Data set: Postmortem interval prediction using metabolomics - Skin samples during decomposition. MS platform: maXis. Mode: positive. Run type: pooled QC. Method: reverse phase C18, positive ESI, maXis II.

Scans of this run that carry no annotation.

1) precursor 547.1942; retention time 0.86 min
<masses>233.0803 337.1040 338.1103 339.1190</masses>
<heights>0.15 1.00 0.20 0.04</heights>

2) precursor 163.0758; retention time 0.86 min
<masses>105.0283 163.0775</masses>
<heights>0.21 1.00</heights>

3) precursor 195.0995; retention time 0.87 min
<masses>85.0018 140.9566 148.0853 163.0929 188.9568 189.0725 195.0970</masses>
<heights>0.11 0.09 0.17 0.08 0.08 0.05 1.00</heights>

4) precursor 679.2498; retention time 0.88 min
<masses>337.1043 338.1086 339.1222 365.1367 366.1360 367.1467</masses>
<heights>0.44 0.19 0.04 1.00 0.17 0.08</heights>

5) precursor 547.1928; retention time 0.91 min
<masses>233.0809 337.1057 338.0653 338.1093</masses>
<heights>0.13 1.00 0.06 0.19</heights>

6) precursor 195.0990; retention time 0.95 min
<masses>133.0845 195.0981</masses>
<heights>0.02 1.00</heights>

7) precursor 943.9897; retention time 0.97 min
<masses>337.2104 397.8898 451.1283 455.1273 623.2986 638.8535 657.9686 663.2916 663.3687 664.3115 664.3712 714.4455 717.0968 789.9825 925.0551 929.8397 943.9919</masses>
<heights>0.03 0.06 0.05 0.05 0.05 0.02 0.05 0.03 0.04 0.05 0.02 0.07 0.03 0.04 0.04 0.03 1.00</heights>

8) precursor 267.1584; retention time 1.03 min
<masses>97.0993 111.0930 113.1401 135.9885 137.0921 175.1080 179.0012 203.0564 225.0285 233.1498 245.0492 247.0949 248.2241 251.2050 252.2007 265.1743 267.1611</masses>
<heights>0.32 0.19 0.26 0.07 0.15 0.24 0.14 0.11 0.24 0.14 0.09 0.14 0.13 0.17 0.23 0.19 1.00</heights>

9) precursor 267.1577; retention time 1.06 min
<masses>85.0797 122.1029 205.1850 231.1434 233.0763 240.0696 245.0480 263.0515 265.1342 265.2340 267.1556</masses>
<heights>0.06 0.33 0.16 0.13 0.17 0.24 0.09 0.13 0.21 0.11 1.00</heights>

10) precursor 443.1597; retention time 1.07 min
<masses>127.0518 181.1563 231.0936 233.0775 234.0795 278.9243 337.0885 389.1682 423.8469 425.1072</masses>
<heights>0.06 0.04 0.05 1.00 0.14 0.04 0.05 0.07 0.05 0.05</heights>

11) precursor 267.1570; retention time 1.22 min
<masses>135.1203 190.1723 225.0324 246.0430 248.2592 248.9803 249.1485 250.2422 262.9813 264.0028 264.2556 265.1167</masses>
<heights>0.65 0.85 1.00 0.34 0.51 0.96 0.52 0.98 0.54 0.27 0.44 0.62</heights>

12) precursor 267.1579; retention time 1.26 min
<masses>95.0730 118.0673 169.1254 173.9349 178.9880 209.1211 215.0266 228.8372 231.1425 241.0075 245.0401 249.0527 251.1369 263.0570 267.1574</masses>
<heights>0.12 0.05 0.11 0.23 0.13 0.12 0.16 0.21 0.14 0.12 0.16 0.13 0.11 0.13 1.00</heights>

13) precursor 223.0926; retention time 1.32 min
<masses>92.9692 105.0367 111.9835 198.9522 199.0085 203.0357 217.9293 219.0031 223.0949</masses>
<heights>0.30 0.26 0.27 0.18 0.06 0.14 0.10 0.36 1.00</heights>

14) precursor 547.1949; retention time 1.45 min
<masses>233.0759 337.0199 337.0523 337.1064 338.1078</masses>
<heights>0.11 0.05 0.13 1.00 0.23</heights>

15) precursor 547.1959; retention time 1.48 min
<masses>233.0765 337.1060 338.0612 338.1078</masses>
<heights>0.11 1.00 0.04 0.21</heights>

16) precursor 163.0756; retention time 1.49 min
<masses>105.0343 163.0761</masses>
<heights>0.23 1.00</heights>

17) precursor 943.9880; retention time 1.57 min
<masses>277.0287 413.0931 480.4749 542.9141 564.9543 635.1693 661.2890 661.3483 667.3661 679.0473 789.9743 862.8603 889.1826 902.9984 905.0045 922.9639 942.0286</masses>
<heights>0.08 0.32 1.00 0.09 0.19 0.26 0.25 0.30 0.21 0.18 0.19 0.12 0.20 0.14 0.21 0.13 0.10</heights>

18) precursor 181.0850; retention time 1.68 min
<masses>97.9715 123.0474 159.9473 181.0837</masses>
<heights>0.18 0.17 0.24 1.00</heights>

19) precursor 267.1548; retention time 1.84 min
<masses>105.0329 113.0977 191.1136 191.1442 223.1356 227.0551 244.8977 245.0677 249.1489 263.0677 263.8134 264.0906 264.3038</masses>
<heights>0.78 0.51 0.48 0.73 0.56 1.00 0.39 0.69 0.42 0.40 0.53 0.22 0.16</heights>

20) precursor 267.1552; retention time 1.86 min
<masses>97.8699 133.1046 204.0681 211.1323 245.0580 249.1209 251.2077 262.0881 267.1547</masses>
<heights>0.24 0.29 0.15 0.23 0.14 0.24 0.19 0.25 1.00</heights>

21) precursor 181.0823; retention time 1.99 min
<masses>105.0364 113.9490 119.0855 135.1058 159.9651 181.0820</masses>
<heights>0.15 0.17 0.09 0.09 0.15 1.00</heights>

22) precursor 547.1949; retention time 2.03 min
<masses>233.0804 337.1046 338.1091</masses>
<heights>0.21 1.00 0.23</heights>

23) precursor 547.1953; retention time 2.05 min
<masses>233.0807 337.1060 338.1089</masses>
<heights>0.17 1.00 0.21</heights>

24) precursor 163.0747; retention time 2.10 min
<masses>105.0359 163.0773</masses>
<heights>0.71 1.00</heights>

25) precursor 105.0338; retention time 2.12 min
<masses>105.0339 105.4959</masses>
<heights>1.00 0.03</heights>

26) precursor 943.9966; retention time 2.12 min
<masses>273.0314 337.0661 341.1913 366.1641 377.8998 384.8995 404.8325 493.0683 545.9279 561.2674 631.1179 663.3685 733.1952 767.2112 790.9742 847.2777 862.8349 877.1492 901.9639 907.2504 918.5815 925.9926 926.9225 933.1606 941.0062 941.8836 942.1863 943.9941</masses>
<heights>0.07 0.06 0.08 0.13 0.09 0.09 0.07 0.02 0.05 0.04 0.07 0.07 0.03 0.11 0.04 0.08 0.04 0.08 0.04 0.06 0.04 0.04 0.06 0.02 0.07 0.06 0.04 1.00</heights>

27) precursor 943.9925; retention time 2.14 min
<masses>80.9470 164.9220 168.8176 233.0733 265.1447 285.1706 320.8029 321.1936 337.0693 338.1310 340.9271 365.1330 399.1401 454.9311 486.1296 521.9572 554.9968 559.1670 581.2884 609.1479 627.9424 663.3748 664.3725 760.0848 936.2751 940.9899 941.1678 943.9987</masses>
<heights>0.01 0.04 0.02 0.06 0.03 0.04 0.04 0.03 0.03 0.03 0.02 0.03 0.03 0.03 0.02 0.03 0.06 0.02 0.02 0.03 0.02 0.04 0.03 0.02 0.01 0.04 0.03 1.00</heights>

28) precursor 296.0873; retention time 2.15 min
<masses>109.1047 149.0676 169.0784 179.1454 200.0716 208.0363 209.0796 215.0200 217.1919 225.0378 239.1681 245.0503 247.0719 263.0705 263.1665 268.0534 277.1685 277.1941 278.2226 279.1970 279.2488 286.7929 296.0883</masses>
<heights>0.17 0.21 0.13 0.34 0.16 0.19 0.22 0.16 0.09 0.21 0.19 0.04 0.15 0.06 0.20 0.28 0.16 0.25 0.18 0.19 0.26 0.20 1.00</heights>

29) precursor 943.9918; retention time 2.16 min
<masses>285.1453 337.0841 338.1095 414.9774 554.0359 625.2655 631.3261 663.3250 663.3572 664.3595 677.9765 678.9274 769.1193 790.0510 940.9918 941.1003 943.9875</masses>
<heights>0.08 0.15 0.15 0.07 0.07 0.10 0.04 0.08 0.07 0.03 0.04 0.04 0.05 0.06 0.11 0.05 1.00</heights>

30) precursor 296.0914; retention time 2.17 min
<masses>107.0526 107.0808 111.0771 168.0664 202.8605 209.0890 216.8895 219.2147 234.1527 236.0437 236.0633 243.2042 247.0855 251.0253 257.2507 268.0376 269.0571 273.0690 277.1408 277.2087</masses>
<heights>0.43 0.33 0.27 0.27 0.27 0.37 0.29 0.33 0.15 0.45 1.00 0.15 0.32 0.22 0.20 0.28 0.22 0.30 0.12 0.17</heights>
